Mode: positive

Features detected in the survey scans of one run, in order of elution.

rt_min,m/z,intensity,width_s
11.78,112.093,5.1e0,5
11.79,597.263,3.6e1,3
11.79,619.239,2.6e1,7
11.79,332.308,1.2e1,7
11.79,144.983,9.1e0,6
11.80,1103.458,1.5e1,5
11.81,115.970,2.6e1,8
11.81,273.154,5.6e0,3
11.81,471.222,8.2e0,3
11.81,159.965,7.6e0,5
11.82,184.982,2.7e1,7
11.82,1470.604,9.1e0,4
11.83,139.989,4.6e1,7
11.83,1102.965,9.1e0,5
11.83,243.881,7.1e0,5
11.83,100.021,7.1e0,5
11.84,130.972,1.6e1,13
11.86,522.245,4.8e1,4
11.86,137.969,9.7e0,6
11.86,546.352,5.1e0,3
11.88,113.018,2.3e1,8
11.88,433.199,1.4e1,5
11.89,530.220,7.1e0,4
11.90,110.020,3.3e1,9
11.90,223.987,1.2e1,4
11.91,128.956,2.5e1,10
11.91,158.965,4.7e1,5
11.92,142.990,7.9e0,5
11.92,245.873,5.1e0,4
11.93,335.238,3.4e1,7
11.93,186.964,3.2e1,8
11.93,243.871,1.0e1,5
11.95,141.963,3.9e1,8
11.95,138.981,1.4e1,3
11.96,112.521,2.6e1,15
11.96,143.960,2.1e1,4
11.96,137.967,8.1e0,3
11.96,108.967,6.1e0,4
11.97,100.515,3.5e1,7
11.97,158.961,4.0e1,4
11.97,184.987,2.9e1,6
11.97,117.964,1.4e1,4
11.99,145.959,1.4e1,4
11.99,313.237,1.0e1,4
12.00,141.001,2.2e1,5
12.00,507.231,1.6e1,6
12.00,101.074,1.4e1,4
12.01,143.964,2.9e1,5
12.02,471.220,1.4e1,8
12.02,545.341,8.1e0,5
12.02,145.954,1.8e1,4
12.02,677.307,8.1e0,4
12.02,381.318,6.1e0,5
12.03,101.513,8.6e0,2
12.04,115.970,2.9e1,9
12.05,223.976,9.2e0,5
12.06,113.969,4.5e1,59
12.07,163.991,6.1e0,5
12.08,143.958,2.5e1,6
12.08,101.012,9.1e0,5
12.08,102.036,6.1e0,3
12.10,111.524,3.9e1,31
12.10,241.879,1.9e1,8
12.10,140.997,1.9e1,6
12.10,100.015,1.0e1,5
12.10,139.022,6.1e0,7
12.11,379.294,6.1e0,4
12.12,357.249,3.4e1,4
12.12,433.211,1.1e1,4
12.12,117.961,9.1e0,4
12.12,101.515,5.3e0,6
12.13,130.971,1.4e1,6
12.13,158.963,4.6e1,11
12.13,112.961,1.1e1,7
12.13,153.980,8.1e0,4
12.14,139.989,4.8e1,22
12.14,143.963,3.1e1,7
12.15,115.969,3.3e1,3
12.16,111.522,3.1e1,8
12.16,128.955,1.9e1,16
12.16,101.076,1.4e1,5
12.16,100.959,7.1e0,3
12.17,455.259,3.7e1,4
12.17,145.959,1.2e1,4
12.17,144.975,1.0e1,5
12.17,580.221,6.1e0,4
12.18,436.265,1.2e1,3
12.18,182.952,8.9e0,4
12.19,141.986,3.2e1,6
12.19,113.019,2.4e1,20
12.19,518.278,2.1e1,6
12.19,100.019,1.4e1,7
12.19,188.970,6.1e0,4
12.20,124.968,6.4e0,3
12.21,141.961,2.9e1,5
12.21,433.194,8.8e0,7
12.23,595.204,7.1e0,4
12.23,114.982,5.1e0,5
12.24,277.174,3.4e1,8
12.24,111.985,1.3e1,4
12.24,480.264,1.6e1,3
12.25,518.289,3.4e1,3
12.26,335.240,1.5e1,3
12.27,579.246,2.7e1,3
12.28,130.968,1.7e1,3
12.29,112.525,2.3e1,4
12.30,101.514,9.1e0,3
12.30,144.987,1.2e1,4
12.31,243.876,1.5e1,7
12.31,195.992,6.0e0,7
12.33,184.985,4.3e1,23
12.34,182.965,2.3e1,6
12.35,110.022,3.1e1,37
12.35,112.965,1.1e1,3
12.35,139.991,5.5e1,10
12.36,141.000,2.1e1,5
12.37,110.976,1.0e1,4
12.37,124.968,7.1e0,3
12.37,100.959,6.1e0,4
12.37,157.001,5.3e0,3
12.38,112.520,2.2e1,18
12.38,158.001,9.1e0,7
12.39,141.963,3.9e1,4
12.39,163.993,7.1e0,5
12.41,114.019,7.1e0,4
12.41,111.523,4.1e1,17
12.41,142.991,1.0e1,4
12.41,391.270,6.1e0,5
12.42,144.987,1.2e1,7
12.42,102.036,6.1e0,6
12.43,169.983,7.1e0,4
12.44,117.964,1.0e1,5
12.46,101.073,1.3e1,3
12.46,335.245,2.8e1,7
12.46,114.014,1.2e1,4
12.46,110.524,6.1e0,9
12.47,143.965,3.2e1,5
12.47,223.981,1.9e1,6
12.47,130.971,1.3e1,5
12.47,102.129,5.1e0,6
12.51,111.980,1.0e1,5
12.51,151.974,8.1e0,3
12.51,111.689,5.1e0,4
12.52,101.510,8.9e0,4
12.52,101.012,6.1e0,7
12.53,178.988,5.1e0,3
12.54,144.991,8.1e0,3
12.55,158.966,3.1e1,4
12.57,102.136,9.1e0,3
12.57,336.236,6.1e0,3
12.58,301.129,3.1e1,5
12.58,112.962,6.2e0,4
12.59,523.314,4.1e1,3
12.59,178.991,7.8e0,4
12.61,284.904,1.0e1,4
12.63,137.971,1.5e1,9
12.63,117.964,1.0e1,4
12.64,149.024,4.2e1,10
12.64,301.133,3.2e1,5
12.64,144.995,1.0e1,3
12.64,112.967,9.3e0,7
12.65,184.982,3.5e1,9
12.65,223.987,1.9e1,5
12.66,158.963,3.7e1,7
12.66,110.022,3.0e1,16
12.68,111.522,3.8e1,7
12.68,241.879,2.1e1,3
12.68,139.031,6.1e0,4
12.68,102.514,5.1e0,4
12.69,142.992,1.4e1,4
12.70,243.879,2.1e1,8
12.70,146.975,5.1e0,5
12.71,100.016,1.7e1,10
12.71,117.961,1.6e1,7
12.71,142.986,1.3e1,7
12.71,114.015,7.1e0,14
12.72,143.961,4.3e1,17
12.73,138.981,1.0e1,3
12.73,130.977,9.1e0,4
12.73,178.982,7.1e0,6
12.73,101.009,5.7e0,5
12.74,101.074,1.2e1,19
12.74,100.013,1.1e1,8
12.74,101.515,8.1e0,2
12.74,146.975,5.1e0,5
12.75,140.998,3.4e1,6
12.75,115.968,2.3e1,7
12.75,165.989,1.9e1,9
12.75,102.510,5.1e0,3
12.78,145.960,1.9e1,4
12.78,130.013,6.1e0,4
12.79,101.511,8.1e0,5
12.80,137.966,1.1e1,6
12.80,100.968,5.1e0,6
12.81,158.962,3.7e1,9
12.81,141.991,2.0e1,6
12.82,140.997,2.9e1,7
12.84,101.014,1.4e1,7
12.84,335.238,9.1e0,3
12.84,125.967,8.6e0,6
12.84,100.960,7.1e0,3
12.85,130.970,9.1e0,8
12.86,100.018,1.0e1,7
12.86,153.959,8.1e0,7
12.86,167.982,6.1e0,5
12.87,111.523,4.6e1,6
12.87,182.970,2.8e1,4
12.87,101.507,9.1e0,3
12.89,213.895,6.1e0,4
12.90,128.954,1.3e1,7
12.90,236.951,5.1e0,5
12.90,137.968,1.2e1,5
12.92,509.255,1.8e1,4
12.93,112.523,2.4e1,8
12.93,241.884,1.7e1,7
12.93,245.879,1.0e1,8
12.93,339.149,5.2e0,4
12.94,143.963,3.8e1,9
12.94,149.031,1.1e1,4
12.94,130.970,9.1e0,8
12.94,566.164,5.1e0,7
12.95,115.969,3.4e1,14
12.95,139.016,7.1e0,3
12.95,113.967,2.9e1,28
12.95,243.880,2.9e1,3
12.95,145.956,2.3e1,7
12.95,158.006,8.5e0,6
12.95,113.522,5.1e0,5
12.96,117.967,1.2e1,4
12.98,141.986,2.8e1,8
12.99,711.429,9.1e0,4
12.99,114.982,7.1e0,4
13.00,158.962,2.7e1,8
13.01,110.021,2.3e1,16
13.01,385.281,6.1e0,4
13.02,140.995,3.7e1,4
13.02,465.688,5.5e0,5
13.04,545.336,1.7e1,5
13.05,115.972,3.8e1,5
13.05,531.361,3.1e1,3
13.05,182.962,2.6e1,5
13.05,128.962,1.8e1,4
13.06,895.422,2.8e1,9
13.06,711.414,1.9e1,4
13.06,335.226,1.4e1,2
13.06,531.231,3.2e1,10
13.06,140.999,3.1e1,8
13.06,158.967,2.3e1,5
13.06,112.968,9.1e0,4
13.07,338.262,3.0e1,4
13.07,117.963,1.0e1,4
13.08,101.077,1.8e1,12
13.09,243.877,2.7e1,9
13.09,245.877,1.2e1,3
13.09,101.009,6.1e0,3
13.10,165.988,2.1e1,3
13.10,335.240,1.3e1,2
13.10,153.953,6.1e0,4
13.10,102.039,5.1e0,5
13.11,141.958,3.1e1,6
13.11,301.132,8.1e0,5
13.12,101.072,1.2e1,4
13.12,125.968,1.1e1,5
13.12,137.965,1.1e1,11
13.15,130.967,1.3e1,3
13.15,156.991,1.3e1,7
13.16,165.980,1.3e1,5
13.16,896.419,1.1e1,4
13.16,313.890,1.1e1,7
13.17,112.521,3.0e1,14
13.17,158.963,2.8e1,5
13.18,167.990,5.1e0,3
13.19,124.966,8.1e0,5
13.20,184.982,5.1e1,4
13.20,140.998,2.9e1,5
13.20,142.994,1.7e1,7
13.21,125.964,8.1e0,5
13.21,183.961,6.4e0,3
13.22,143.962,5.3e1,13
13.22,117.965,1.9e1,6
13.22,101.513,1.2e1,11
13.22,457.191,1.0e1,3
13.23,337.259,4.5e1,2
13.23,182.969,3.3e1,6
13.24,143.964,4.5e1,6
13.24,145.958,1.8e1,10
13.24,101.015,1.0e1,12
13.24,125.970,8.5e0,6
13.25,165.987,2.0e1,4
13.25,100.962,7.1e0,5
13.27,115.968,3.1e1,12
13.27,491.126,1.1e1,3
13.28,141.963,3.5e1,9
13.28,102.033,5.1e0,6
13.29,110.024,2.5e1,4
13.29,112.975,8.1e0,4
13.31,140.997,3.3e1,10
13.31,366.363,1.0e1,7
13.32,100.017,1.8e1,16
13.33,223.985,1.3e1,4
13.34,417.219,2.3e1,3
13.34,435.231,2.0e1,6
13.34,338.265,1.9e1,4
13.34,154.962,1.3e1,6
13.37,115.970,2.7e1,8
13.38,184.984,5.6e1,38
13.38,263.225,8.1e0,3
13.40,145.958,2.1e1,6
13.40,245.874,1.6e1,13
13.40,117.968,1.1e1,7
13.41,141.960,2.9e1,4
13.41,142.990,1.2e1,4
13.43,101.076,1.7e1,13
13.45,284.898,1.5e1,5
13.46,243.881,3.7e1,9
13.46,115.967,3.1e1,16
13.46,114.018,1.1e1,10
13.47,241.878,1.9e1,5
13.47,101.013,9.5e0,4
13.49,142.995,1.2e1,4
13.49,102.131,6.1e0,6
13.50,435.221,8.1e0,4
13.51,337.254,3.8e1,12
13.51,270.086,2.5e1,5
13.51,927.136,6.1e0,4
13.52,965.438,1.0e1,5
13.53,128.956,9.9e0,8
13.54,149.031,9.1e0,5
13.54,291.100,8.5e0,4
13.54,685.068,7.1e0,8
13.54,111.124,7.0e0,7
13.54,100.969,6.4e0,5
13.55,302.966,3.0e1,4
13.55,483.239,2.9e1,5
13.56,539.151,5.0e1,6
13.56,117.963,1.2e1,6
13.56,113.019,3.2e1,30
13.56,110.022,2.5e1,29
13.56,142.992,1.9e1,6
13.57,271.084,1.5e1,6
13.57,101.072,1.4e1,7
13.58,536.147,1.3e1,12
13.61,313.242,1.5e1,4
13.61,270.584,9.1e0,6
13.63,117.969,1.6e1,3
13.64,541.151,2.7e1,10
13.66,158.968,2.5e1,4
13.66,338.259,9.1e0,7
13.67,243.880,3.8e1,9
13.67,241.884,1.6e1,5
13.67,137.968,1.2e1,9
13.67,144.991,8.1e0,4
13.68,182.959,2.4e1,5
13.68,313.252,1.6e1,4
13.68,473.230,1.3e1,4
13.69,302.967,3.6e1,3
13.69,101.515,1.1e1,5
13.69,457.190,6.1e0,4
13.70,541.653,7.1e0,4
13.71,640.071,1.0e1,5
13.71,125.978,9.1e0,5
13.71,295.881,8.1e0,5
13.71,112.971,7.1e0,5
13.72,115.970,2.4e1,5
13.72,304.962,1.9e1,13
13.72,100.019,1.7e1,7
13.72,114.016,1.0e1,9
13.72,113.520,9.1e0,5
13.72,540.150,3.3e1,8
13.73,270.086,5.1e1,12
13.73,541.145,3.4e1,12
13.73,271.086,2.2e1,6
13.73,117.965,1.3e1,6
13.73,138.982,1.1e1,5
13.73,102.126,7.1e0,5
13.73,112.971,7.1e0,5
13.74,149.026,7.1e0,5
13.74,709.041,7.1e0,5
13.75,100.015,1.9e1,19
13.75,608.154,6.1e0,5
13.76,483.241,5.6e1,13
13.76,140.997,3.2e1,6
13.76,290.598,2.9e1,6
13.76,966.456,1.5e1,6
13.77,639.073,2.3e1,7
13.77,270.588,1.4e1,8
13.77,101.014,1.1e1,9
13.77,511.186,1.1e1,5
13.77,509.245,8.6e0,6
13.78,466.233,3.4e1,5
13.78,928.162,5.1e0,3
13.78,101.077,2.0e1,4
13.78,102.034,8.1e0,4
13.80,138.970,9.1e0,5
13.80,286.901,6.1e0,3
13.82,153.966,6.9e0,4
13.83,141.959,2.9e1,4
13.83,302.965,3.2e1,3
13.83,691.370,7.1e0,4
13.84,524.328,2.5e1,5
